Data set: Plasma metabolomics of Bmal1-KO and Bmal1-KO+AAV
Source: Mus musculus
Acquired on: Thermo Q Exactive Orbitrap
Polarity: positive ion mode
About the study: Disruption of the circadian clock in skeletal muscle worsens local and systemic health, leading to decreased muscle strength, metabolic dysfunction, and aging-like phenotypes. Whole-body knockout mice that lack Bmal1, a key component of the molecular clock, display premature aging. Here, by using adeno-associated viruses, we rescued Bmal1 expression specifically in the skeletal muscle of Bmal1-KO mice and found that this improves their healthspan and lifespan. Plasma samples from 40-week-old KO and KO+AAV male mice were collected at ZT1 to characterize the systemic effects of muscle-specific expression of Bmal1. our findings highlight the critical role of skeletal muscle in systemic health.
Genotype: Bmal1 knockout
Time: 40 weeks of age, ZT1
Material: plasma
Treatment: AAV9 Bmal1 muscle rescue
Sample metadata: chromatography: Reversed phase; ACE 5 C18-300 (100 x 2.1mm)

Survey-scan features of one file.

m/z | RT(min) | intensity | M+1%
159.065 | 1.09 | 1.2e5 | -
183.101 | 1.09 | 1.1e5 | -
137.132 | 1.10 | 9.9e4 | -
157.133 | 1.10 | 9.5e5 | 8
272.124 | 1.10 | 1.4e5 | -
318.166 | 1.10 | 1.3e5 | -
275.171 | 1.11 | 7.2e5 | 13
158.044 | 1.11 | 2.5e5 | -
197.053 | 1.11 | 1.3e5 | -
174.012 | 1.11 | 9.9e4 | -
256.092 | 1.11 | 2.5e5 | -
79.018 | 1.12 | 3.6e5 | -
175.071 | 1.12 | 3.1e5 | -
247.201 | 1.12 | 2.8e5 | 15
346.009 | 1.12 | 9.1e5 | -
217.068 | 1.12 | 8.5e5 | 7
225.123 | 1.12 | 5.8e5 | 13
166.083 | 1.12 | 2.3e5 | -
229.129 | 1.12 | 1.9e5 | -
163.110 | 1.12 | 1.7e5 | -
212.113 | 1.12 | 1.2e5 | -
159.112 | 1.12 | 9.9e4 | -
233.042 | 1.12 | 1.4e5 | -
109.032 | 1.12 | 1.2e5 | -
367.989 | 1.12 | 1.1e5 | -
305.206 | 1.13 | 2.1e5 | 20
180.086 | 1.13 | 1.2e5 | -
261.180 | 1.13 | 5.8e5 | -
79.018 | 1.13 | 3.4e5 | -
273.107 | 1.13 | 2.5e5 | -
163.060 | 1.13 | 1.8e5 | -
128.070 | 1.13 | 1.7e5 | -
197.089 | 1.13 | 1.5e5 | -
189.123 | 1.13 | 7.9e5 | 11
86.060 | 1.13 | 3.0e5 | -
276.119 | 1.14 | 1.1e5 | -
194.966 | 1.14 | 1.0e5 | -
146.044 | 1.14 | 5.2e5 | -
128.034 | 1.14 | 3.3e5 | -
99.531 | 1.14 | 2.3e5 | -
88.040 | 1.14 | 6.9e5 | -
180.068 | 1.14 | 5.9e5 | 9
89.024 | 1.14 | 5.7e5 | -
178.992 | 1.14 | 2.1e5 | -
125.515 | 1.15 | 1.0e5 | -
229.118 | 1.15 | 4.0e5 | 8
119.034 | 1.15 | 3.6e5 | -
213.123 | 1.15 | 3.3e5 | 11
244.128 | 1.16 | 3.7e5 | 10
199.995 | 1.16 | 2.4e5 | -
246.144 | 1.16 | 2.0e5 | -
206.003 | 1.16 | 1.5e5 | -
148.060 | 1.16 | 6.2e5 | -
146.081 | 1.16 | 4.9e5 | 5
171.062 | 1.16 | 3.7e5 | -
88.023 | 1.16 | 2.4e5 | -
308.090 | 1.16 | 1.9e5 | -
170.042 | 1.16 | 3.1e5 | -
149.080 | 1.16 | 2.1e5 | -
106.050 | 1.17 | 2.5e5 | -
141.065 | 1.17 | 8.3e5 | 7
226.118 | 1.17 | 3.2e5 | -
217.154 | 1.17 | 1.2e5 | -
113.060 | 1.17 | 3.7e5 | -
113.024 | 1.17 | 1.5e5 | -
233.112 | 1.18 | 2.2e5 | -
196.060 | 1.18 | 1.7e5 | -
129.138 | 1.18 | 1.2e5 | -
183.068 | 1.18 | 1.4e5 | -
74.097 | 1.18 | 1.1e5 | -
299.134 | 1.18 | 7.8e5 | 11
116.108 | 1.18 | 3.3e5 | -
85.029 | 1.19 | 4.3e5 | -
334.160 | 1.19 | 4.3e5 | -
403.174 | 1.19 | 2.7e5 | -
84.960 | 1.19 | 1.7e5 | -
362.167 | 1.19 | 1.5e5 | -
212.104 | 1.19 | 6.3e5 | -
101.060 | 1.19 | 4.2e5 | -
361.164 | 1.19 | 7.1e5 | -
457.167 | 1.19 | 6.3e5 | -
84.081 | 1.19 | 6.3e5 | -
127.032 | 1.19 | 4.9e5 | -
544.167 | 1.19 | 4.8e5 | -
162.049 | 1.19 | 3.5e5 | -
235.164 | 1.19 | 3.5e5 | -
181.052 | 1.19 | 2.7e5 | -
106.992 | 1.19 | 1.4e5 | -
481.165 | 1.20 | 5.1e5 | 37
463.087 | 1.20 | 1.9e5 | -
246.090 | 1.20 | 6.1e5 | -
497.138 | 1.20 | 4.2e5 | -
73.078 | 1.20 | 3.2e5 | -
198.123 | 1.20 | 2.5e5 | -
274.085 | 1.20 | 2.0e5 | -
475.178 | 1.20 | 1.8e5 | -
201.123 | 1.20 | 1.8e5 | -
298.149 | 1.20 | 1.7e5 | -
113.096 | 1.20 | 1.2e5 | -
229.087 | 1.20 | 6.1e5 | -
109.101 | 1.20 | 2.1e5 | -
347.174 | 1.20 | 1.5e5 | -
70.013 | 1.20 | 1.5e5 | -
458.169 | 1.20 | 1.3e5 | -
111.044 | 1.20 | 1.3e5 | -
545.169 | 1.21 | 1.2e5 | -
88.076 | 1.21 | 1.1e5 | -
232.201 | 1.21 | 1.2e5 | -
148.097 | 1.21 | 4.7e5 | -
187.144 | 1.21 | 3.2e5 | -
85.029 | 1.22 | 4.1e5 | -
100.076 | 1.22 | 1.1e5 | -
125.986 | 1.22 | 4.1e5 | -
263.123 | 1.22 | 1.7e5 | -
103.076 | 1.22 | 1.0e5 | -
97.029 | 1.22 | 4.2e5 | -
110.009 | 1.22 | 3.1e5 | -
75.045 | 1.23 | 1.6e5 | -
85.065 | 1.23 | 1.3e5 | -
85.029 | 1.23 | 3.6e5 | -
73.065 | 1.23 | 1.4e5 | -
190.107 | 1.23 | 1.2e5 | -
90.526 | 1.23 | 4.8e5 | -
130.008 | 1.23 | 2.3e5 | -
143.031 | 1.24 | 2.8e5 | -
156.042 | 1.24 | 5.7e5 | -
204.055 | 1.24 | 4.0e5 | -
83.022 | 1.24 | 2.6e5 | -
217.118 | 1.24 | 2.2e5 | 12
80.948 | 1.24 | 2.2e5 | -
227.079 | 1.24 | 1.7e5 | -
211.105 | 1.24 | 1.2e5 | -
187.058 | 1.24 | 1.0e5 | -
387.150 | 1.25 | 9.4e5 | 19
246.144 | 1.25 | 2.1e5 | -
120.023 | 1.25 | 2.0e5 | -
255.097 | 1.25 | 9.9e4 | -
130.966 | 1.25 | 2.1e5 | -
129.102 | 1.25 | 1.3e5 | -
317.054 | 1.25 | 1.1e5 | -
79.018 | 1.25 | 4.7e5 | -
184.985 | 1.25 | 2.4e5 | -
73.029 | 1.25 | 1.4e5 | -
158.961 | 1.26 | 4.9e5 | -
128.019 | 1.26 | 4.9e5 | 12
88.024 | 1.26 | 4.1e5 | -
99.531 | 1.26 | 2.9e5 | -
158.002 | 1.26 | 2.2e5 | -
175.031 | 1.26 | 1.7e5 | -
161.969 | 1.26 | 1.5e5 | -
131.117 | 1.26 | 1.4e5 | -
143.997 | 1.26 | 1.3e5 | -
260.123 | 1.26 | 1.2e5 | -
181.052 | 1.26 | 1.1e5 | -
143.958 | 1.26 | 1.7e5 | -
148.977 | 1.26 | 1.5e5 | -
141.066 | 1.27 | 3.2e5 | -
132.102 | 1.27 | 2.4e5 | -
104.071 | 1.27 | 1.8e5 | -
179.013 | 1.27 | 1.8e5 | -
126.052 | 1.27 | 1.7e5 | -
170.044 | 1.28 | 1.5e5 | -
180.086 | 1.28 | 1.2e5 | -
150.977 | 1.28 | 1.1e5 | -
164.033 | 1.28 | 1.1e5 | -
185.984 | 1.28 | 3.2e5 | -
133.049 | 1.28 | 2.1e5 | -
228.097 | 1.28 | 1.5e5 | -
132.025 | 1.29 | 5.4e5 | -
221.050 | 1.29 | 4.2e5 | 15
173.042 | 1.29 | 4.1e5 | -
159.013 | 1.29 | 3.3e5 | 14
249.044 | 1.29 | 3.1e5 | -
151.060 | 1.29 | 1.5e5 | -
159.112 | 1.29 | 1.3e5 | -
237.027 | 1.29 | 4.5e5 | 8
234.989 | 1.29 | 2.7e5 | -
288.118 | 1.29 | 2.0e5 | -
236.989 | 1.29 | 1.7e5 | -
247.055 | 1.29 | 3.3e5 | -
229.045 | 1.29 | 2.6e5 | -
269.037 | 1.29 | 1.2e5 | -
371.019 | 1.29 | 1.2e5 | -
129.055 | 1.29 | 1.1e5 | -
76.040 | 1.30 | 9.6e5 | -
74.024 | 1.30 | 6.0e5 | -
170.078 | 1.30 | 3.2e5 | -
198.097 | 1.30 | 3.2e5 | -
100.040 | 1.30 | 1.9e5 | -
233.112 | 1.30 | 1.4e5 | -
302.134 | 1.30 | 1.4e5 | -
223.038 | 1.30 | 1.2e5 | -
153.058 | 1.30 | 1.0e5 | -
190.963 | 1.30 | 7.0e5 | -
230.149 | 1.30 | 6.6e5 | 11
219.017 | 1.30 | 5.7e5 | 10
219.133 | 1.30 | 5.2e5 | 13
110.012 | 1.30 | 4.3e5 | -
201.007 | 1.30 | 4.3e5 | -
254.065 | 1.30 | 3.0e5 | -
141.030 | 1.30 | 2.5e5 | -
337.013 | 1.30 | 2.3e5 | -
162.013 | 1.30 | 1.2e5 | -
227.099 | 1.30 | 1.1e5 | -
251.032 | 1.30 | 9.8e4 | -
205.987 | 1.30 | 3.3e5 | -
187.985 | 1.30 | 2.4e5 | -
219.061 | 1.30 | 2.0e5 | -
128.525 | 1.30 | 1.6e5 | -
251.992 | 1.30 | 1.5e5 | -
226.988 | 1.30 | 1.4e5 | -
231.987 | 1.30 | 1.3e5 | -
133.008 | 1.30 | 1.0e5 | -
242.149 | 1.30 | 1.0e5 | -
199.021 | 1.30 | 1.0e5 | -
157.990 | 1.30 | 1.0e5 | -
174.991 | 1.31 | 7.4e5 | 6
193.001 | 1.31 | 3.0e5 | -
146.996 | 1.31 | 2.7e5 | -
190.992 | 1.31 | 1.3e5 | -
99.512 | 1.31 | 1.2e5 | -
139.531 | 1.32 | 2.2e5 | -
147.039 | 1.32 | 1.4e5 | -
295.059 | 1.32 | 2.1e5 | 13
275.007 | 1.32 | 2.1e5 | -
324.013 | 1.32 | 1.4e5 | -
265.022 | 1.32 | 2.6e5 | -
315.018 | 1.32 | 2.3e5 | -
175.045 | 1.32 | 2.3e5 | 14
111.029 | 1.33 | 3.2e5 | -
225.034 | 1.33 | 1.2e5 | -
115.964 | 1.33 | 1.2e5 | -
90.055 | 1.33 | 5.9e5 | -
130.525 | 1.33 | 4.3e5 | -
165.007 | 1.33 | 1.9e5 | -
206.031 | 1.33 | 1.8e5 | -
98.984 | 1.33 | 1.4e5 | -
92.013 | 1.33 | 1.2e5 | -
128.986 | 1.33 | 2.3e5 | -
119.519 | 1.33 | 2.2e5 | -
173.128 | 1.34 | 7.0e5 | 11
203.040 | 1.34 | 2.0e5 | -
268.050 | 1.34 | 1.5e5 | -
226.037 | 1.34 | 2.4e5 | -
171.016 | 1.34 | 1.1e5 | -
211.034 | 1.34 | 1.9e5 | -
174.049 | 1.35 | 1.1e5 | -
135.003 | 1.35 | 5.5e5 | -
171.076 | 1.35 | 3.0e5 | -
113.964 | 1.35 | 2.7e5 | -
305.146 | 1.35 | 1.6e5 | -
110.975 | 1.35 | 1.4e5 | -
148.060 | 1.35 | 1.3e5 | -
156.076 | 1.36 | 1.9e5 | -
120.065 | 1.36 | 1.3e5 | -
125.027 | 1.36 | 9.9e4 | -
143.081 | 1.36 | 2.0e5 | -
177.024 | 1.36 | 4.0e5 | -
318.094 | 1.36 | 1.6e5 | -
302.120 | 1.37 | 2.6e5 | 12
169.010 | 1.37 | 1.5e5 | -
273.107 | 1.37 | 1.4e5 | -
127.075 | 1.37 | 1.3e5 | -
152.002 | 1.37 | 1.2e5 | -
212.102 | 1.38 | 6.2e5 | -
242.149 | 1.38 | 4.8e5 | 12
187.107 | 1.38 | 4.0e5 | 8
140.082 | 1.38 | 2.8e5 | -
170.012 | 1.39 | 1.8e5 | -
103.521 | 1.39 | 5.3e5 | -
258.144 | 1.39 | 2.2e5 | 13
157.017 | 1.39 | 1.0e5 | -
132.102 | 1.39 | 9.0e5 | 6
95.016 | 1.39 | 4.3e5 | -
101.024 | 1.39 | 1.5e5 | -
116.998 | 1.39 | 1.5e5 | -
124.039 | 1.40 | 7.7e5 | 7
219.026 | 1.40 | 4.2e5 | -
227.079 | 1.40 | 1.4e5 | -
188.128 | 1.40 | 2.3e5 | -
211.105 | 1.40 | 1.7e5 | -
115.029 | 1.41 | 3.1e5 | -
151.018 | 1.41 | 1.6e5 | -
134.045 | 1.41 | 4.6e5 | -
198.037 | 1.41 | 2.0e5 | -
176.055 | 1.41 | 2.0e5 | -
126.091 | 1.41 | 1.2e5 | -
244.111 | 1.42 | 4.0e5 | 14
188.022 | 1.42 | 1.6e5 | -
177.039 | 1.42 | 1.8e5 | -
131.016 | 1.43 | 1.5e5 | -
207.966 | 1.43 | 1.1e5 | -
130.050 | 1.43 | 4.6e5 | -
172.060 | 1.43 | 3.6e5 | -
227.042 | 1.43 | 2.5e5 | -
161.044 | 1.43 | 1.3e5 | -
219.026 | 1.44 | 9.1e5 | -
174.112 | 1.45 | 1.2e5 | -
144.048 | 1.45 | 2.8e5 | -
134.057 | 1.45 | 1.1e5 | -
155.081 | 1.45 | 9.9e4 | -
133.561 | 1.45 | 3.2e5 | -
230.982 | 1.45 | 1.1e5 | -
122.071 | 1.46 | 9.7e5 | 7
179.013 | 1.46 | 2.0e5 | -
244.128 | 1.46 | 1.1e5 | -
127.050 | 1.46 | 3.6e5 | -
148.060 | 1.46 | 1.7e5 | -
225.048 | 1.46 | 1.2e5 | -
239.161 | 1.46 | 1.0e5 | -
185.055 | 1.47 | 5.1e5 | 8
188.102 | 1.47 | 1.4e5 | -
190.082 | 1.49 | 1.4e5 | -
160.026 | 1.49 | 3.1e5 | -
212.102 | 1.49 | 1.0e5 | -
144.528 | 1.49 | 1.8e5 | -
218.113 | 1.50 | 2.1e5 | -
171.039 | 1.50 | 2.7e5 | -
383.059 | 1.50 | 1.6e5 | -
258.144 | 1.50 | 2.8e5 | -
153.127 | 1.50 | 2.0e5 | -
144.957 | 1.50 | 2.0e5 | -
213.086 | 1.50 | 1.6e5 | -
167.106 | 1.51 | 1.1e5 | -
114.038 | 1.51 | 4.5e5 | -
187.144 | 1.51 | 3.0e5 | -
105.037 | 1.52 | 1.7e5 | -
159.138 | 1.52 | 1.6e5 | -
159.065 | 1.52 | 1.3e5 | -
154.966 | 1.52 | 9.9e4 | -
320.090 | 1.52 | 9.9e4 | -
135.044 | 1.52 | 3.8e5 | -
441.122 | 1.52 | 2.7e5 | -
166.053 | 1.52 | 2.7e5 | -
143.959 | 1.52 | 2.5e5 | -
193.021 | 1.52 | 1.0e5 | -
149.023 | 1.52 | 1.9e5 | -
90.037 | 1.52 | 1.6e5 | -
134.031 | 1.52 | 1.5e5 | -
91.039 | 1.52 | 1.5e5 | -
188.013 | 1.52 | 1.5e5 | -
157.097 | 1.52 | 1.0e5 | -
74.024 | 1.53 | 3.1e5 | -
183.101 | 1.53 | 1.3e5 | -
285.047 | 1.53 | 4.0e5 | -
87.027 | 1.53 | 2.8e5 | -
194.022 | 1.53 | 2.6e5 | -
256.128 | 1.53 | 2.3e5 | -
115.039 | 1.53 | 1.8e5 | -
141.091 | 1.53 | 1.7e5 | -
253.179 | 1.53 | 1.1e5 | -
247.092 | 1.53 | 6.9e5 | -
174.052 | 1.53 | 1.9e5 | -
70.013 | 1.53 | 1.6e5 | -
276.154 | 1.53 | 1.4e5 | -
147.029 | 1.54 | 1.4e5 | -
252.076 | 1.54 | 1.1e5 | -
369.100 | 1.54 | 9.9e4 | -
157.122 | 1.54 | 1.6e5 | -
125.060 | 1.54 | 1.4e5 | -
178.090 | 1.54 | 1.2e5 | -
199.068 | 1.54 | 6.6e5 | 7
324.121 | 1.55 | 2.4e5 | -
215.042 | 1.55 | 1.4e5 | -
119.082 | 1.56 | 1.1e5 | -
213.026 | 1.56 | 6.6e5 | 7
242.113 | 1.56 | 1.8e5 | -
129.066 | 1.56 | 4.6e5 | -
157.083 | 1.56 | 1.8e5 | -
203.102 | 1.57 | 3.6e5 | 10
274.139 | 1.57 | 1.3e5 | -
152.028 | 1.57 | 1.0e5 | -
157.060 | 1.58 | 7.8e5 | -
176.055 | 1.58 | 2.6e5 | -
134.044 | 1.58 | 1.3e5 | -
125.023 | 1.58 | 1.2e5 | -
134.081 | 1.58 | 1.1e5 | -
130.050 | 1.59 | 3.7e5 | -
144.102 | 1.59 | 1.9e5 | -
209.055 | 1.59 | 8.7e5 | 9
155.045 | 1.59 | 3.3e5 | -
179.045 | 1.59 | 2.5e5 | -
187.031 | 1.59 | 1.5e5 | -
171.534 | 1.60 | 2.0e5 | -
136.062 | 1.60 | 1.6e5 | -
283.032 | 1.60 | 2.4e5 | -
131.081 | 1.61 | 1.7e5 | -
153.063 | 1.62 | 2.9e5 | -
355.124 | 1.62 | 1.1e5 | -
175.144 | 1.63 | 1.1e5 | -
173.092 | 1.63 | 1.5e5 | -
318.129 | 1.64 | 1.3e5 | -
129.052 | 1.64 | 5.8e5 | 5
162.967 | 1.64 | 1.8e5 | -
212.102 | 1.64 | 1.6e5 | -
128.951 | 1.65 | 3.9e5 | -
171.026 | 1.66 | 3.6e5 | -
131.034 | 1.67 | 6.3e5 | 5
208.063 | 1.67 | 1.5e5 | -
100.040 | 1.68 | 1.8e5 | -
